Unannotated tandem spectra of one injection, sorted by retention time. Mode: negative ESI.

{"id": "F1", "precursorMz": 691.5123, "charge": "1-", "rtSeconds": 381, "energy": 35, "mz_values": [99.008,133.145,213.021,627.518,645.528], "intensity_values": [97,5,5,71,100]}

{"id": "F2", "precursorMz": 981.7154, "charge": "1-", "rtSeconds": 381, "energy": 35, "mz_values": [145.021,179.115,198.868,244.017,255.232,281.248,302.765,810.735], "intensity_values": [69,56,67,65,94,77,66,100]}

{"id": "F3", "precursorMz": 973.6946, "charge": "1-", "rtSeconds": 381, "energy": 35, "mz_values": [109.844,134.834,240.830,279.230,281.247,326.118,355.412,445.652,677.221,843.630], "intensity_values": [24,24,36,47,97,38,39,42,38,100]}

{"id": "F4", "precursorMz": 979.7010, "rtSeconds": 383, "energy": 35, "mz_values": [136.861,255.232,265.268,272.266,299.032,305.947,343.160,648.043], "intensity_values": [64,86,72,93,92,83,81,100]}

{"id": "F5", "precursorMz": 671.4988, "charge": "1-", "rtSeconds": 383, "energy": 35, "mz_values": [86.787,90.666,90.984,91.143,109.573,109.614,126.600,137.401,168.235,173.404,176.107,259.504,289.664,411.193], "intensity_values": [8,8,7,7,9,7,7,10,8,100,8,8,7,9]}

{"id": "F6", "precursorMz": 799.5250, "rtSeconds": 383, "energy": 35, "mz_values": [86.005,87.963,94.073,96.959,96.969,108.020,113.044,134.895,197.923,275.738,799.534], "intensity_values": [9,10,9,100,23,10,11,13,19,21,51]}

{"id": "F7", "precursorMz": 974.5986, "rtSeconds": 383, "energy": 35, "mz_values": [98.050,112.985,118.898,152.016,153.901,174.176,229.830,251.278,304.735,436.281,844.636,860.604,957.840], "intensity_values": [21,90,27,34,32,32,39,46,37,37,47,100,43]}

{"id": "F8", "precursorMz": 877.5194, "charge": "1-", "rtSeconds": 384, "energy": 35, "mz_values": [118.965,121.112,146.960,174.955,176.094,189.914,235.168,508.660,625.355,699.558,741.603,775.506,831.653,859.396], "intensity_values": [5,3,49,100,5,4,4,5,7,21,14,5,15,5]}

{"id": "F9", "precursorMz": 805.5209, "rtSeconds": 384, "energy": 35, "mz_values": [102.956,125.096,169.122,171.101,187.096,253.215,281.247,297.242,525.378,541.371,569.403,627.518,687.541,759.615], "intensity_values": [18,11,20,8,7,13,33,8,12,17,16,100,14,50]}

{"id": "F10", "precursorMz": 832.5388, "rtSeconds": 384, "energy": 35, "mz_values": [94.863,97.980,110.971,111.139,129.975,354.142,381.858,413.914,490.281,524.417,688.543,786.445], "intensity_values": [16,15,19,21,49,27,31,34,29,36,100,71]}

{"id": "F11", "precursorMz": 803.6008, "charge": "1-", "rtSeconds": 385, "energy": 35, "mz_values": [165.091,167.107,183.101,185.117,253.217,255.231,281.246,324.282,354.787,404.076,539.356,565.372,631.579,803.600], "intensity_values": [6,5,8,4,3,19,19,3,3,4,8,7,3,100]}

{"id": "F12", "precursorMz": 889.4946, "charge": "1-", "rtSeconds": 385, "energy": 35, "mz_values": [103.944,108.095,109.139,152.117,210.059,373.886,439.161,593.819,625.562,687.542,762.434,821.508], "intensity_values": [25,28,24,32,35,40,39,47,43,100,86,77]}

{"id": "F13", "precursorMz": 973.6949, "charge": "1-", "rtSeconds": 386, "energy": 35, "mz_values": [100.076,136.034,281.247,458.996,476.380,557.581,602.418,973.689], "intensity_values": [47,66,87,80,75,87,73,100]}

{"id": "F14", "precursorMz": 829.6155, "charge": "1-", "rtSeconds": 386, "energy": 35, "mz_values": [103.868,123.003,128.829,128.959,139.032,147.949,208.986,243.812,270.227,279.230,341.349,369.789,687.541], "intensity_values": [7,8,8,11,8,10,10,10,12,12,12,10,100]}

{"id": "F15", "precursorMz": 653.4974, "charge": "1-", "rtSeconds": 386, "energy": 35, "mz_values": [121.843,135.076,143.859,190.810,191.927,433.452,642.752,644.784], "intensity_values": [76,86,77,99,87,95,81,100]}

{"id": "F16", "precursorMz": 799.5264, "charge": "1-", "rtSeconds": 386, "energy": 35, "mz_values": [96.959,96.969,149.192,186.055,205.213,238.861,268.737,276.723,314.965,374.904,377.789,389.838,687.541,799.528], "intensity_values": [100,19,4,4,5,5,4,5,4,4,4,5,13,44]}

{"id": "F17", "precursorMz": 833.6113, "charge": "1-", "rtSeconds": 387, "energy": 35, "mz_values": [155.107,183.100,195.101,213.111,237.221,244.237,255.231,281.247,345.261,526.882,687.541,689.549,787.448,833.611], "intensity_values": [8,5,7,6,7,4,31,35,5,6,6,6,9,100]}

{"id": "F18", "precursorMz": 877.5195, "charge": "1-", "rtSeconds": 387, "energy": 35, "mz_values": [118.965,146.960,174.955,189.007,320.856,699.557,741.605,831.653], "intensity_values": [9,58,100,3,3,13,12,10]}

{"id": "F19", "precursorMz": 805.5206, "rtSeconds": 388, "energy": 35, "mz_values": [102.956,169.122,171.101,253.215,281.247,370.384,505.085,541.372,569.403,607.378,627.517,669.637,687.541,759.614], "intensity_values": [29,20,6,16,27,5,6,15,13,5,100,5,26,48]}

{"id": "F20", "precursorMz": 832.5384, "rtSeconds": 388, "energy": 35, "mz_values": [112.956,117.967,129.975,141.105,179.004,186.184,291.954,361.942,364.961,654.347,688.546,715.418,718.564,786.445], "intensity_values": [17,15,40,20,22,20,25,27,29,28,100,27,26,54]}

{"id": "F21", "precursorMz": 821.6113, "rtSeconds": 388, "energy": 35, "mz_values": [113.024,121.150,171.917,220.810,242.258,255.231,273.230,273.746,281.247,393.991,505.745,685.373,707.542,821.612], "intensity_values": [9,8,9,8,8,17,9,10,24,10,9,9,15,100]}

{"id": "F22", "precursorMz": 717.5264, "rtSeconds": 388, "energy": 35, "mz_values": [99.009,155.114,178.069,265.233,443.061,484.900,564.894], "intensity_values": [100,69,69,73,66,72,84]}

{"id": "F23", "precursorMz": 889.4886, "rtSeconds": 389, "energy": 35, "mz_values": [179.174,186.928,195.872,201.960,234.920,243.776,294.035,324.344,328.280,646.036,687.539,762.437,821.512,832.682], "intensity_values": [46,69,45,46,47,49,48,52,55,59,100,76,74,66]}

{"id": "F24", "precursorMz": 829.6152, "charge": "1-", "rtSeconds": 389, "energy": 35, "mz_values": [89.966,91.932,97.003,141.183,168.042,177.052,200.895,237.152,420.187,684.930,687.541], "intensity_values": [5,5,5,7,12,9,10,10,10,11,100]}

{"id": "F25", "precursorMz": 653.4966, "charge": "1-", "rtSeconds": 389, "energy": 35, "mz_values": [91.029,99.008,113.024,171.880,205.957,227.199,234.813,255.231,536.859,653.498], "intensity_values": [9,11,100,10,11,19,10,18,12,33]}

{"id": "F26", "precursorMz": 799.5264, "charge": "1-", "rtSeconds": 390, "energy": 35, "mz_values": [96.959,155.095,194.118,200.843,304.175,382.837,595.544,600.889,687.543,799.530], "intensity_values": [100,5,7,6,6,7,8,8,9,44]}

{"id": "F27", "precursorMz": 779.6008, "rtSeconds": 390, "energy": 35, "mz_values": [125.096,141.091,187.097,253.216,254.219,255.231,261.133,281.247,497.346,553.279,719.524,733.559,733.714,779.592], "intensity_values": [65,11,19,77,10,23,12,25,58,11,38,100,11,66]}

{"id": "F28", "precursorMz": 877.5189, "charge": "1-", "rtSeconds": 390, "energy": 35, "mz_values": [146.960,164.170,174.955,255.231,262.096,281.247,288.701,453.342,694.403,699.557,741.603,809.611,831.653,874.259], "intensity_values": [57,4,100,6,5,6,5,5,6,28,18,25,20,5]}

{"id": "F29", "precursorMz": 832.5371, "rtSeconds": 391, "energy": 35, "mz_values": [129.975,193.964,194.161,344.253,505.384,688.543,786.443], "intensity_values": [55,32,35,37,44,64,100]}

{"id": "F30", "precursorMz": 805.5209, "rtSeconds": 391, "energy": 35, "mz_values": [102.956,169.122,239.731,255.232,281.247,467.891,490.147,525.372,541.373,627.518,662.725,687.541,734.334,759.615], "intensity_values": [21,9,4,8,6,4,4,4,4,100,5,19,4,50]}

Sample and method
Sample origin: Homo sapiens
MS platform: Obitrap ID-X Tribrid
Study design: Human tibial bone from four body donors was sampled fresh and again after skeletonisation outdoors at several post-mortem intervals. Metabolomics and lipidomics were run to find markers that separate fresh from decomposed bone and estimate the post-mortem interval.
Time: 2-10 days (fresh, pre-placement)
Material: tibial bone
Method: HILIC, negative ESI, metabolomics
Decomposition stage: Fresh
Clinical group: deceased body donor
Dataset: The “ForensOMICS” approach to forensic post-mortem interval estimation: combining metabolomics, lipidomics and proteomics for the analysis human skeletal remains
